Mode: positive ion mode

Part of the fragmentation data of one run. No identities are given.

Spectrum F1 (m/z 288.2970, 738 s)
```text
70.0668   21
71.0889   6
85.1038   7
86.0973   17
88.0800   100
89.0809   13
95.0883   8
102.0943   16
106.0897   48
107.0889   10
143.9713   11
150.0694   6
176.9891   7
178.9680   10
179.0033   18
194.9679   6
196.9932   6
203.0167   5
222.9415   16
226.2572   8
238.9487   8
244.2692   6
248.9919   30
249.9965   6
250.9741   16
270.2863   33
270.9686   5
288.2978   60
```

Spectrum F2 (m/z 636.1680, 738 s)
```text
254.2887   2
290.1887   1
636.1592   100
```

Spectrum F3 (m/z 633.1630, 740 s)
```text
264.2765   1
278.2876   1
324.7587   1
357.0696   1
633.1564   100
```

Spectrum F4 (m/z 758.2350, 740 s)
```text
73.0504   5
147.0696   31
148.0719   3
149.0487   18
207.0374   13
209.0183   5
221.0898   22
222.0887   2
225.0488   3
265.0244   3
267.0056   9
268.9816   3
281.0570   100
282.0569   17
283.0546   4
299.0684   3
324.9946   5
326.9733   19
327.9711   3
328.9720   2
341.0242   43
342.0247   9
343.0211   5
355.0767   5
400.9946   2
415.0444   9
```

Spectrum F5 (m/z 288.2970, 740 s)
```text
68.0513   6
69.0653   4
70.0698   41
71.0609   6
71.0941   3
88.0795   92
95.0909   3
102.0912   12
102.1026   4
106.0897   80
135.1015   6
150.0665   3
155.8763   3
177.1330   6
179.0056   19
186.0697   4
244.2634   7
245.2687   3
246.1162   4
248.8014   4
248.9973   14
250.9893   9
256.1133   4
268.9829   5
270.2816   26
270.9686   3
271.2926   3
288.2936   100
```

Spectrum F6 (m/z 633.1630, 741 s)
```text
264.2787   1
266.9910   1
267.0131   1
359.0737   1
623.6813   1
633.1619   100
```

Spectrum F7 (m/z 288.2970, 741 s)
```text
68.0204   5
70.0677   45
71.0895   11
85.1006   12
86.0603   4
88.0792   100
95.0894   5
106.0900   81
107.0621   6
107.0936   25
121.9144   4
136.0852   17
145.0133   6
167.1474   10
174.9328   6
179.0056   4
194.9651   6
206.0950   8
220.0017   8
222.9407   5
226.9093   11
243.2659   10
244.2675   9
248.9892   7
250.9781   21
271.2926   10
274.1234   8
288.3009   72
```

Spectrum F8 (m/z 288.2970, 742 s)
```text
70.0673   40
85.1050   6
88.0796   100
90.0560   4
91.0560   5
95.1251   5
102.0959   12
106.0820   10
106.0893   36
107.0940   7
123.9160   4
130.0299   5
145.0077   4
151.1324   4
171.1049   7
179.0084   8
192.9891   4
196.9816   5
207.0069   11
220.9544   4
223.0357   4
226.2566   6
244.2705   4
248.9966   14
250.9871   6
270.2835   6
270.9771   6
288.2985   63
```

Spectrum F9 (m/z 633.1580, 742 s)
```text
254.1281   1
264.2691   1
269.1255   1
286.6926   1
534.5878   1
633.1596   100
```

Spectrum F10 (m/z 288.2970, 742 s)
```text
68.0554   5
70.0668   63
71.0647   7
71.0892   18
86.0641   5
86.1156   10
88.0788   96
92.0645   6
102.0912   11
106.0894   100
107.0660   5
109.0769   5
113.0755   5
121.0692   5
138.9501   5
148.0800   5
148.1276   7
151.1301   12
176.9798   22
206.0143   11
207.0067   5
207.1090   5
222.9481   5
248.9933   30
250.9725   10
252.9588   13
270.2865   23
288.2975   86
```

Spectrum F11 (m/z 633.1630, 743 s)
```text
147.1214   1
222.1080   2
264.2759   1
272.1611   1
278.2843   1
278.3007   1
283.0542   1
349.1147   1
358.3025   1
379.3765   1
441.4817   1
470.9460   1
586.5211   1
600.5774   1
616.4577   1
633.1609   100
```

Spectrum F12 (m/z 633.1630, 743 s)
```text
147.0654   1
148.9311   2
243.0829   1
251.2078   1
264.2753   2
271.0068   1
278.2760   2
296.2946   1
423.3563   1
475.5490   1
620.9688   1
633.1597   100
```

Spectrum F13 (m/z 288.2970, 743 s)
```text
70.0695   28
88.0782   100
89.0835   14
102.0979   15
103.1067   5
106.0905   70
131.0858   9
132.9823   5
148.0897   4
151.1184   4
157.0353   9
163.0179   4
176.9861   7
178.9664   6
179.0907   6
192.9792   4
194.9952   4
202.9994   4
220.9606   15
224.0372   4
245.2731   5
248.9974   14
249.1917   9
249.8971   4
249.9957   8
268.9824   8
270.2859   23
271.2823   13
```

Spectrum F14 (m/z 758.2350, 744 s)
```text
73.0503   6
147.0694   31
148.0704   3
149.0497   17
207.0370   15
221.0901   26
222.0918   3
225.0481   4
265.0260   4
267.0041   10
268.9903   3
281.0576   100
282.0581   18
283.0551   6
299.0670   3
324.9932   5
326.9733   24
327.9713   5
341.0250   42
342.0247   9
343.0222   4
355.0757   9
400.9913   3
415.0457   8
416.0451   3
```

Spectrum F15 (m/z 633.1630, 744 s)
```text
113.0649   1
147.0791   1
149.0504   1
161.1364   1
207.0340   1
223.0713   1
252.2764   1
264.2740   1
264.2865   1
264.2955   1
278.2856   1
310.3175   2
321.3900   1
358.0901   1
360.3268   1
372.1973   1
376.2321   1
385.1884   1
395.3221   1
407.6777   1
418.4163   1
432.2037   1
588.4703   1
589.3003   1
589.4146   1
633.1611   100
```

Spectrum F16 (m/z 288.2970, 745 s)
```text
70.0665   74
85.0894   6
85.1052   10
86.1081   8
88.0787   100
93.0702   5
102.0937   29
106.0905   91
121.0990   9
140.9469   8
145.0421   7
151.1321   6
164.9276   6
167.1512   7
176.9895   18
179.0136   8
201.0222   12
202.9960   21
205.0078   7
222.9401   16
225.2414   5
226.2525   13
244.2564   6
244.2757   7
248.9939   20
250.9999   5
270.2902   10
288.2998   42
```

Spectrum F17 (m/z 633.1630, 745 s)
```text
95.0863   1
121.0620   1
141.0706   1
148.0724   1
148.1286   1
149.1375   1
149.9909   1
221.1934   1
257.0248   1
265.2864   1
266.2852   1
271.9947   1
278.2845   1
285.0496   1
433.1451   1
468.8984   1
483.8993   1
504.7937   1
513.3679   1
519.1553   1
540.1678   1
551.0117   1
587.5110   1
588.4821   1
595.2763   1
615.4743   1
615.5987   1
633.1599   100
```

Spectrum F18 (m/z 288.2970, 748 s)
```text
70.0685   27
85.1065   6
88.0791   100
89.0833   5
91.0555   8
93.0507   4
102.0912   10
106.0897   54
107.0891   4
121.0717   4
140.9496   5
166.9544   5
178.9696   3
179.0106   4
194.9690   4
203.0001   18
205.0210   9
207.0182   4
221.0101   3
221.1123   3
227.2091   4
235.0455   3
240.9225   4
247.1467   5
248.9947   19
252.9606   8
270.2865   15
288.2966   73
```

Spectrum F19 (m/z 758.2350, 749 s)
```text
73.0505   6
147.0696   30
148.0704   3
149.0496   18
207.0374   13
209.0191   3
221.0904   27
222.0917   3
225.0486   2
265.0254   3
267.0064   10
268.9864   3
281.0574   100
282.0584   19
283.0551   7
299.0690   4
324.9920   5
326.9730   21
327.9720   4
328.9694   2
341.0244   49
342.0259   10
343.0226   4
355.0764   8
400.9942   2
415.0447   8
```

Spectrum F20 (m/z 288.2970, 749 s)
```text
68.0505   4
70.0682   18
71.0733   4
85.0994   13
85.1124   4
88.0797   100
95.0860   4
102.0963   37
106.0890   88
107.0984   5
134.9940   10
145.0170   11
148.0939   4
151.1310   7
162.0185   4
178.9684   20
192.9841   4
205.0223   7
226.2609   4
227.2406   5
235.9782   4
244.2631   8
248.9925   4
249.1722   4
250.9851   4
271.2945   5
276.0820   4
288.2941   57
```

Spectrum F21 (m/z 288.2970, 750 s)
```text
70.0663   38
71.0907   13
85.1057   8
86.1103   7
88.0801   100
90.0829   5
102.0962   27
102.1047   6
106.0905   70
107.0634   8
112.0144   12
121.0901   6
124.0870   5
132.0836   12
134.9850   6
146.0766   6
178.9972   7
185.0686   6
202.9974   27
225.1447   6
226.2551   10
249.0028   13
249.9929   9
250.2903   8
250.9930   9
262.1631   13
270.2876   11
288.2985   72
```

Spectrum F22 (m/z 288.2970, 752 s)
```text
57.0770   3
70.0673   51
82.0578   3
88.0794   100
90.0884   3
102.0945   14
106.0464   3
106.0894   81
107.0925   6
143.0918   3
149.0526   3
155.9834   3
157.9539   5
181.0046   3
187.0788   3
190.1308   6
198.9429   5
202.9990   3
205.0174   4
222.9395   9
229.1194   3
233.9803   4
240.9540   4
248.9933   11
249.9940   8
250.9999   3
270.2932   33
288.2957   43
```

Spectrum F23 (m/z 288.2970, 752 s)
```text
70.0684   8
71.0937   5
84.0743   14
85.1068   5
86.0676   3
88.0790   100
89.0843   4
98.0277   3
102.0959   13
106.0906   49
107.0931   7
119.0933   3
133.1034   3
135.1030   3
159.1041   3
159.1167   3
162.9767   6
179.9677   3
205.0221   9
207.0288   5
222.9470   3
225.0069   5
227.9321   3
249.0006   37
249.9942   7
250.9846   8
270.2890   12
288.2957   50
```

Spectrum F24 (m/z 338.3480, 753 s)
```text
69.0733   2
83.0884   3
88.0795   10
93.0737   3
95.0893   3
97.1029   2
102.0945   9
107.0853   2
116.1124   3
256.2693   100
257.2733   18
```

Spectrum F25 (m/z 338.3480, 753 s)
```text
83.0885   3
88.0792   12
93.0736   2
95.0893   2
97.1055   2
102.0941   9
116.1110   2
256.2699   100
257.2730   16
```

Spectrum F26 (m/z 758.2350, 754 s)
```text
73.0498   6
147.0695   31
148.0708   3
149.0496   19
207.0370   14
208.0373   2
209.0200   4
221.0903   29
222.0899   3
225.0477   4
265.0244   5
267.0056   11
268.9869   4
281.0573   100
282.0581   19
283.0560   7
299.0675   3
324.9936   6
326.9732   24
327.9734   5
341.0246   52
342.0259   10
343.0222   4
355.0778   7
400.9928   3
415.0442   7
416.0439   3
```

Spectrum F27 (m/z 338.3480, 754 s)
```text
83.0889   2
88.0793   13
102.0941   10
116.1112   3
256.2697   100
257.2729   18
```

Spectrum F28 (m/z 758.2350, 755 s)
```text
73.0498   6
147.0697   31
148.0705   3
149.0493   20
207.0377   16
208.0370   2
209.0178   3
221.0901   26
222.0899   3
225.0466   3
265.0253   5
267.0053   9
268.9868   3
281.0573   100
282.0579   20
283.0551   6
299.0661   4
324.9930   6
326.9727   22
327.9726   5
341.0251   49
342.0238   10
343.0232   6
355.0775   8
415.0438   8
```

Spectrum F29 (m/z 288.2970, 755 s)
```text
70.0704   27
71.0910   11
85.1069   7
88.0794   100
91.0578   7
93.0757   4
102.0933   23
106.0891   83
109.0099   6
148.1080   6
149.0316   39
150.0397   13
162.9950   7
177.0012   6
178.9977   4
180.0723   9
186.0724   5
203.0094   4
205.0745   7
244.2587   7
245.2699   4
248.9927   7
249.9973   11
250.9704   7
254.9277   4
270.2869   16
271.2841   27
288.2975   51
```

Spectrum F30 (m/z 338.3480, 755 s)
```text
83.0886   2
88.0788   12
95.0869   3
102.0952   10
116.1121   3
256.2690   100
257.2731   14
```

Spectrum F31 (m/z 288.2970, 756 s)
```text
69.0576   6
70.0678   51
88.0785   100
89.0827   14
102.0933   15
106.0878   73
107.0966   7
109.0213   6
114.9993   5
115.0638   10
120.0811   7
134.0234   4
145.0824   5
148.0238   17
149.0326   33
150.0299   4
150.0407   6
162.0388   24
163.0423   4
190.0719   4
203.0077   6
204.2303   6
222.9438   7
249.0034   4
250.9665   9
270.2848   12
270.2997   6
288.2958   65
```

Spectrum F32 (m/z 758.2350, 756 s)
```text
73.0498   6
147.0698   33
148.0708   3
149.0494   19
207.0377   16
209.0202   4
221.0896   29
222.0909   3
225.0488   4
265.0261   5
267.0059   11
268.9885   3
281.0573   100
282.0580   19
283.0546   8
299.0685   5
324.9934   6
326.9737   26
327.9736   4
341.0246   49
342.0249   11
343.0235   6
355.0770   8
415.0460   7
416.0429   2
```

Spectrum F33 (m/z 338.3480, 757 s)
```text
81.0739   3
83.0888   7
88.0782   11
93.0729   4
95.0892   5
97.1049   2
102.0956   8
107.0883   3
158.1590   2
256.2697   100
257.2731   12
```

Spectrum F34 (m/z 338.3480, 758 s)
```text
67.0584   2
69.0719   4
71.0806   3
74.0610   4
79.0574   6
81.0738   7
83.0520   3
83.0877   13
88.0778   13
91.0595   3
93.0729   6
95.0877   7
97.0693   4
97.1051   4
102.0941   11
107.0870   5
109.1007   5
111.0844   3
114.0943   3
116.1086   5
130.1315   2
149.1343   2
165.1310   2
256.2694   100
257.2692   17
296.9219   2
```

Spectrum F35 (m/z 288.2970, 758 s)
```text
70.0675   39
85.1058   12
88.0785   54
89.0812   6
102.0938   11
106.0907   52
107.9955   5
109.0120   10
109.0220   7
118.0876   5
136.0219   6
148.0222   20
149.0320   100
150.0348   8
151.0246   6
162.0419   75
163.0417   8
174.1147   6
176.0516   8
184.0583   6
193.0613   13
204.0965   5
205.0235   10
206.0240   6
244.2813   9
247.0233   5
250.9762   13
288.2978   59
```

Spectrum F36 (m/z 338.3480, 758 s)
```text
67.0565   7
69.0728   6
71.0885   5
79.0578   10
81.0735   10
83.0891   14
88.0801   16
91.0590   5
93.0716   13
95.0900   10
97.0712   4
97.1043   5
100.0796   4
102.0963   12
105.0741   5
107.0887   11
108.0948   4
109.1010   7
111.0823   6
111.1196   6
114.0932   6
116.1100   6
121.1062   4
135.1194   5
172.1738   4
256.2709   100
257.2711   8
281.0533   5
```

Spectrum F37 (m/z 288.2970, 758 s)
```text
57.0685   8
70.0691   31
71.0884   5
88.0791   69
102.0944   8
104.0476   13
106.0897   49
108.0088   8
109.0115   10
109.0191   7
117.0630   9
136.0727   4
148.0229   17
148.0928   8
149.0333   100
150.0423   10
162.0423   53
163.0507   7
176.0590   4
179.0010   13
205.0235   12
248.9964   10
250.9687   5
250.9947   5
254.9325   5
268.0014   4
270.2856   9
271.7491   5
```

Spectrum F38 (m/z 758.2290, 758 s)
```text
147.0691   32
148.0706   3
149.0492   17
207.0362   18
208.0372   2
209.0182   5
221.0882   32
222.0899   4
225.0471   3
265.0251   6
267.0044   12
268.0024   2
268.9868   4
281.0558   100
282.0563   22
283.0527   8
299.0656   5
324.9906   8
326.9709   31
327.9708   6
341.0226   53
342.0231   14
343.0207   6
355.0752   9
400.9919   2
415.0415   11
416.0428   3
```

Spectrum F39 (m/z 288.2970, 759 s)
```text
57.0694   4
70.0680   46
71.0837   14
88.0797   100
102.0937   23
103.0965   7
106.0895   34
107.9911   4
109.0096   11
124.0267   5
130.0644   5
131.0857   6
148.0261   10
149.0349   93
150.0357   26
151.0438   6
162.0450   14
163.0477   4
164.0434   9
176.0619   7
226.9007   6
248.9939   17
250.9738   6
252.9565   6
270.2822   20
271.2942   9
275.7197   4
288.2970   65
```

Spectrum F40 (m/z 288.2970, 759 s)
```text
70.0701   17
85.1029   9
88.0780   100
91.0560   4
102.0936   6
105.0670   6
106.0885   74
109.0175   8
110.0178   5
117.0603   6
121.0105   6
126.1244   5
136.0229   7
148.0262   18
148.0898   13
149.0330   52
150.0402   8
162.0403   31
163.0477   8
164.0318   7
187.0994   4
205.0228   14
216.0840   6
244.2676   10
248.9931   24
250.9688   10
270.2909   16
288.2977   36
```

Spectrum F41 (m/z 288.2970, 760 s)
```text
70.0456   4
70.0675   42
71.0872   9
88.0787   100
102.0952   19
106.0896   35
107.0968   12
133.0199   3
138.0609   4
149.0347   35
150.0392   17
152.0599   6
162.0446   17
176.0589   6
178.9684   7
179.0120   4
181.9734   3
191.9303   3
206.0347   8
242.2435   4
244.2677   10
248.9933   20
251.9638   6
252.9493   5
252.9605   4
270.2784   5
270.2954   17
288.2938   58
```

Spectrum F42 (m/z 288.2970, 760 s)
```text
70.0693   47
88.0788   77
102.0937   7
106.0888   100
107.0934   6
108.0654   9
125.0965   3
149.0336   31
149.0900   5
150.0284   4
151.0291   4
162.0414   19
163.0999   5
164.0607   3
179.0076   3
202.1078   6
203.0110   3
205.0183   20
206.0377   4
207.0160   4
245.1831   5
248.9944   11
251.9752   3
252.9578   5
267.0005   6
270.2895   13
271.2843   4
288.2950   29
```

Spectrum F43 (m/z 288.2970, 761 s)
```text
70.0683   29
71.0875   5
85.1064   15
88.0796   100
89.0770   5
102.0960   20
106.0674   3
106.0893   60
107.0947   3
132.9730   3
141.0779   6
148.0213   3
149.0330   7
149.0961   3
151.1257   4
179.0021   6
205.0179   12
205.0622   4
207.9958   3
244.2574   3
248.9876   26
252.9480   5
254.9446   3
260.1543   3
268.9887   3
269.3094   2
270.2867   5
288.2973   38
```

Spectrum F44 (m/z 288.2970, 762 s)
```text
70.0674   32
85.1038   5
88.0779   100
102.0942   5
106.0884   47
107.0961   11
109.1084   3
122.0001   5
148.0273   7
150.0368   6
176.9898   4
178.9691   6
181.0171   4
190.1617   3
194.9953   4
205.0218   6
207.0367   6
222.9464   4
226.2644   6
228.2377   3
244.2661   12
248.9932   16
250.9740   10
251.0013   3
252.9597   3
270.2864   17
271.2915   5
288.2980   28
```

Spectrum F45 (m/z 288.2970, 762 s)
```text
70.0680   49
71.0910   7
86.0608   7
88.0799   100
102.0962   7
106.0805   10
106.0895   34
134.0396   4
137.0133   4
142.0684   5
149.0890   6
150.0427   7
151.1329   4
178.9754   27
179.0065   6
203.0020   8
207.0050   4
222.9381   14
231.1244   6
235.0989   4
248.9929   29
249.9942   6
250.9740   36
254.9483   5
267.0192   4
270.2854   34
271.2851   14
288.2957   88
```

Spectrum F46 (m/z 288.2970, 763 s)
```text
70.0678   44
85.1037   9
86.0582   5
88.0792   100
88.1058   5
102.0959   24
106.0909   77
107.0920   9
108.0748   5
118.0704   5
149.0322   13
178.9663   12
179.0045   11
179.1449   8
192.9875   9
203.0067   7
205.0225   11
210.9941   11
222.9442   38
224.9081   10
245.2760   5
248.9967   39
249.9969   11
250.9798   47
270.2839   18
271.2935   16
276.0905   9
288.2975   62
```

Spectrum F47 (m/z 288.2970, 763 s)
```text
70.0686   15
85.1067   7
88.0784   100
89.0841   6
102.0905   7
106.0885   44
150.0746   6
178.9633   5
179.9612   7
187.1465   4
196.0103   3
203.0068   5
203.0279   5
205.0170   8
206.0245   5
210.2218   4
218.9506   4
222.9442   11
224.9146   5
238.9393   7
244.2717   7
248.9934   32
250.0031   4
250.9608   9
250.9850   7
251.9681   7
270.2858   13
288.2974   32
```

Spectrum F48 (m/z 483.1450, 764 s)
```text
91.0573   4
95.0751   4
95.0920   2
100.0961   6
151.0376   3
182.1197   3
208.0452   3
212.0135   4
226.0668   2
226.2593   3
231.1459   2
265.1098   3
270.0001   2
270.2818   5
270.9895   7
271.9748   3
279.1233   2
281.0473   3
284.0547   4
285.0441   7
324.3262   3
357.1701   4
388.2021   3
400.9126   3
420.8099   7
442.1214   3
476.7826   4
483.1445   100
```

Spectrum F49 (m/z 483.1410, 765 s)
```text
123.0833   2
158.0620   2
182.0769   2
210.0470   3
211.0435   3
212.0332   4
223.0841   5
227.0397   12
241.2187   4
244.2792   2
252.9919   2
254.2662   9
259.1373   4
267.0092   2
269.0188   5
270.2823   5
270.9914   3
271.2817   4
282.0461   4
283.0557   3
285.0633   4
324.2867   2
370.3934   2
421.8233   6
428.1073   3
443.3460   2
464.2975   5
483.1390   100
```

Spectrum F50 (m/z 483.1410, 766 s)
```text
83.0547   3
95.0963   12
111.0830   33
121.0883   5
144.9313   5
155.1027   5
173.0764   4
199.1684   4
210.0349   4
222.2413   8
241.2178   4
267.0186   3
272.0002   4
272.0826   3
281.0585   4
284.0643   4
285.0439   18
306.9395   4
310.1634   4
315.1738   5
350.2265   4
358.0741   5
383.1797   4
400.1960   10
421.8242   4
441.3461   5
464.2228   4
483.1429   100
```

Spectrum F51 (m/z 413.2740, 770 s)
```text
73.0512   100
74.0534   15
88.0274   15
116.0550   82
117.0610   12
149.0490   16
151.0305   12
172.1183   20
185.1092   15
189.0192   51
222.9457   20
229.9791   15
230.2628   19
250.9727   100
251.9724   94
252.9586   60
253.9535   12
267.0039   87
268.0098   56
268.9968   86
270.9964   13
286.0284   14
301.1478   37
302.1402   13
326.9683   60
327.9745   48
355.0766   15
357.2267   15
```
